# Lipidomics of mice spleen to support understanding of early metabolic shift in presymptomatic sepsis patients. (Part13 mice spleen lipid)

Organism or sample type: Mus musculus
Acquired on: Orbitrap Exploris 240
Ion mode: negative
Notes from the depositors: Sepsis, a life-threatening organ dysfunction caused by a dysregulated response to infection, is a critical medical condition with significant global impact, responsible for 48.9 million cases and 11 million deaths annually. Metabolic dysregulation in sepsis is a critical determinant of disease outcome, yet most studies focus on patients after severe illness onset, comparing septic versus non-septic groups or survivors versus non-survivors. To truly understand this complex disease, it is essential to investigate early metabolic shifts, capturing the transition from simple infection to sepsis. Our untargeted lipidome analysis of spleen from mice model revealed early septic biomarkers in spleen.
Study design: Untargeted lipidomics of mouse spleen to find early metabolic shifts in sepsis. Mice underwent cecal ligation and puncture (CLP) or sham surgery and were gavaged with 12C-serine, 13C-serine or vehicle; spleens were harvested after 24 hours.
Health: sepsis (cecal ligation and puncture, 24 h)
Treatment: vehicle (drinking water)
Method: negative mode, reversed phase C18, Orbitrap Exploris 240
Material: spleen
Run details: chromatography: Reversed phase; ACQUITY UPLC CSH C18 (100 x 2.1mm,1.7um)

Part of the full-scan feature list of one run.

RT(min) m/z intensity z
0.54 219.845 1.2e6 -
0.54 255.822 9.7e5 -
0.54 221.843 8.4e5 -
0.54 209.834 4.8e5 -
0.54 245.043 3.6e5 -
0.54 360.071 2.5e5 -
0.55 228.846 3.7e5 -
0.55 230.843 2.4e5 -
0.55 221.889 1.7e5 -
0.56 242.080 2.1e5 -
0.57 243.062 8.5e5 1
0.57 267.073 6.7e5 1
0.58 241.083 4.2e5 -
0.58 280.952 2.6e5 -
0.60 435.957 2.9e5 -
0.62 253.965 1.7e5 -
0.64 355.028 3.2e5 -
0.64 251.966 3.0e5 -
0.64 282.989 3.0e5 -
0.64 369.228 2.1e5 1
0.64 387.000 2.1e5 1
0.64 346.018 1.4e5 -
0.65 328.995 1.1e6 1
0.65 228.960 6.3e5 1
0.65 282.010 6.2e5 -
0.65 342.992 6.2e5 1
0.65 385.961 6.1e5 1
0.65 224.027 5.9e5 -
0.65 225.008 5.3e5 -
0.65 225.025 4.4e5 -
0.65 241.039 2.9e5 -
0.65 219.060 2.6e5 -
0.65 325.017 2.5e5 -
0.65 242.176 2.4e5 -
0.65 355.009 2.3e5 -
0.65 479.029 1.9e5 1
0.65 260.932 1.8e5 -
0.65 507.043 1.7e5 1
0.65 329.013 1.6e5 -
0.65 262.929 1.6e5 -
0.65 296.987 1.4e5 -
0.66 299.935 1.1e6 -
0.66 309.963 8.7e5 1
0.66 535.996 8.3e5 1
0.66 329.927 8.1e5 1
0.66 375.932 8.1e5 1
0.66 339.955 7.2e5 1
0.66 459.998 6.2e5 1
0.66 283.006 5.7e5 -
0.66 384.000 5.2e5 1
0.66 301.931 4.0e5 1
0.66 365.903 2.5e5 1
0.66 253.015 1.7e5 -
0.66 431.045 1.7e5 -
0.66 297.022 1.5e5 -
0.67 319.080 4.1e5 -
0.67 221.025 3.4e5 -
0.67 355.046 1.8e5 -
0.67 327.015 1.4e5 -
0.68 291.903 1.7e5 -
0.69 289.906 2.9e5 -
0.69 610.015 1.8e5 -
0.70 490.993 2.1e5 1
0.70 341.048 2.0e5 -
0.70 321.059 1.7e5 -
0.71 684.033 2.3e5 -
0.71 401.950 1.5e5 -
0.71 429.028 1.4e5 -
0.71 411.979 1.4e5 -
0.72 400.859 1.9e5 -
0.72 210.884 1.6e5 -
0.73 298.047 1.3e6 -
0.73 323.970 9.7e5 1
0.73 299.043 7.4e5 -
0.73 267.002 3.2e5 -
0.73 304.958 2.5e5 -
0.73 353.233 2.3e5 -
0.73 353.031 1.7e5 -
0.73 269.000 1.6e5 -
0.73 212.882 1.5e5 -
0.74 297.107 9.8e5 1
0.74 420.250 8.9e5 1
0.74 374.244 7.0e5 1
0.74 209.155 6.4e5 -
0.74 253.144 4.9e5 -
0.74 488.238 4.4e5 -
0.74 381.950 3.7e5 -
0.74 493.242 3.3e5 1
0.74 373.045 3.3e5 -
0.74 351.034 3.0e5 -
0.74 395.005 2.9e5 -
0.74 351.217 2.7e5 -
0.74 269.131 2.5e5 -
0.74 421.226 2.2e5 -
0.74 529.166 2.1e5 -
0.74 473.106 1.6e5 -
0.74 548.091 1.5e5 -
0.76 433.964 9.1e5 1
0.76 315.058 6.3e5 1
0.76 226.007 6.2e5 -
0.76 203.087 5.8e5 -
0.76 384.950 5.7e5 1
0.76 382.949 4.6e5 -
0.76 339.074 4.4e5 -
0.76 538.062 4.2e5 -
0.76 487.113 3.6e5 -
0.76 378.951 3.4e5 -
0.76 429.050 2.9e5 -
0.76 321.982 2.6e5 -
0.76 574.038 2.4e5 -
0.76 677.222 2.2e5 -
0.76 404.150 2.1e5 -
0.76 397.003 2.1e5 -
0.76 380.949 1.9e5 -
0.76 540.059 1.7e5 -
0.76 476.011 1.6e5 -
0.76 201.071 1.6e5 -
0.77 240.059 1.0e6 -
0.77 608.036 8.2e5 1
0.77 381.987 6.1e5 -
0.77 241.056 5.8e5 -
0.77 227.004 5.0e5 -
0.77 339.056 4.9e5 -
0.77 449.951 4.8e5 -
0.77 338.984 4.1e5 -
0.77 459.980 4.1e5 -
0.77 576.043 2.7e5 1
0.77 203.074 2.2e5 -
0.77 353.013 2.0e5 -
0.77 435.173 1.8e5 -
0.77 397.945 1.5e5 -
0.78 405.011 9.3e5 1
0.78 265.148 9.1e5 1
0.78 423.936 7.0e5 1
0.78 530.042 6.3e5 1
0.78 327.034 6.2e5 1
0.78 377.946 3.0e5 -
0.78 451.969 2.1e5 -
0.78 451.949 2.1e5 -
0.78 423.016 2.0e5 -
0.78 400.972 1.9e5 -
0.78 398.037 1.8e5 -
0.78 261.115 1.6e5 -
0.78 375.024 1.6e5 -
0.78 441.919 1.5e5 -
0.78 439.922 1.5e5 -
0.79 399.035 6.0e5 1
0.79 371.957 5.5e5 1
0.79 371.041 3.7e5 -
0.79 396.959 3.6e5 1
0.79 328.956 3.4e5 -
0.79 330.953 1.7e5 -
0.79 461.019 1.6e5 -
0.79 505.047 1.5e5 -
0.80 297.153 4.8e5 1
0.80 367.918 3.0e5 -
0.80 293.087 1.9e5 -
0.80 444.988 1.7e5 -
0.81 568.014 9.8e5 1
0.82 549.090 1.3e6 1
0.82 371.066 8.7e5 1
0.82 451.016 7.3e5 1
0.82 415.086 5.9e5 1
0.82 285.065 5.1e5 -
0.82 417.046 3.2e5 -
0.82 283.067 2.9e5 -
0.82 469.941 2.8e5 -
0.82 565.012 2.7e5 1
0.82 407.932 1.6e5 -
0.82 230.766 1.5e5 -
0.83 429.987 5.5e5 1
0.83 399.901 4.8e5 -
0.83 603.991 4.4e5 -
0.83 401.898 4.0e5 -
0.83 818.110 3.8e5 -
0.83 605.988 3.6e5 -
0.83 391.964 2.8e5 -
0.83 413.924 2.7e5 -
0.83 682.054 2.5e5 1
0.83 401.993 2.3e5 -
0.83 469.021 2.0e5 -
0.83 445.041 2.0e5 -
0.83 612.024 2.0e5 -
0.83 622.052 2.0e5 -
0.83 434.011 1.9e5 -
0.83 459.912 1.7e5 -
0.83 471.938 1.6e5 -
0.83 417.961 1.5e5 -
0.84 487.993 7.5e5 1
0.84 511.162 5.3e5 -
0.84 530.087 3.8e5 -
0.84 540.115 2.5e5 -
0.84 568.268 1.9e5 -
0.84 494.109 1.7e5 -
0.84 461.909 1.5e5 -
0.85 325.996 3.2e5 -
0.85 309.174 3.1e5 -
0.85 414.995 2.9e5 -
0.85 336.025 2.7e5 -
0.85 327.993 2.3e5 -
